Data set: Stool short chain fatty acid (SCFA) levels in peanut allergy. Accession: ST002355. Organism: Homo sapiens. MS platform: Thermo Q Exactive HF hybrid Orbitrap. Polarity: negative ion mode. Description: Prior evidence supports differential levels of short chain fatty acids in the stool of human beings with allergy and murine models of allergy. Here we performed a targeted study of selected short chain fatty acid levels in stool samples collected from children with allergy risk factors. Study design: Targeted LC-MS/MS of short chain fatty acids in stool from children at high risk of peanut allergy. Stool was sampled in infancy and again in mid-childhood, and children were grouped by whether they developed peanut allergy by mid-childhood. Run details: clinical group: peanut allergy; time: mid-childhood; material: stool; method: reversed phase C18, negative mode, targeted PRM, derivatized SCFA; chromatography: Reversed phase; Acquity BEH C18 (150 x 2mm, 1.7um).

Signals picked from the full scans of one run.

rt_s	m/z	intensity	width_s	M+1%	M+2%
608	452.1849	4.8e3	2	-	-
608	289.0908	4.8e3	3	-	-
608	269.1398	4.6e3	6	-	-
608	465.1026	4.4e3	5	-	-
608	222.9156	4.1e3	12	-	-
608	166.0138	3.9e3	3	-	-
608	309.8704	3.9e3	6	-	-
608	378.0494	6.8e3	3	-	-
608	361.9550	5.0e3	3	-	-
609	264.0564	1.9e4	3	-	-
609	431.1325	2.0e4	3	21	-
609	335.1730	5.7e3	3	-	-
609	322.8935	3.9e3	15	-	-
609	325.0828	5.3e3	2	-	-
609	314.8511	4.4e3	6	-	-
610	423.2872	1.1e4	2	-	-
610	235.8634	7.0e3	2	-	-
610	298.1530	5.9e3	2	-	-
610	157.8716	5.6e3	2	-	-
610	243.1238	5.5e3	19	-	-
610	222.8990	4.8e3	16	-	-
610	235.9906	8.5e3	5	-	-
610	290.8990	3.8e3	16	-	-
610	297.2445	5.2e3	11	-	-
610	325.2889	6.5e3	5	-	-
610	415.1209	4.2e3	3	-	-
611	253.1447	4.0e3	3	-	-
611	317.1087	6.4e3	4	-	-
611	171.8306	5.4e3	5	-	-
611	169.0863	5.2e3	12	-	-
611	239.1287	3.9e3	13	-	-
611	301.0581	1.6e4	3	-	-
611	297.1290	1.5e4	6	-	-
612	325.0812	6.9e3	6	-	-
612	415.0513	5.4e3	3	-	-
612	451.1310	4.7e3	10	-	-
612	297.0627	4.6e3	5	-	-
612	325.1121	7.3e3	5	-	-
612	214.8791	3.9e3	10	-	-
612	186.9335	3.9e3	7	-	-
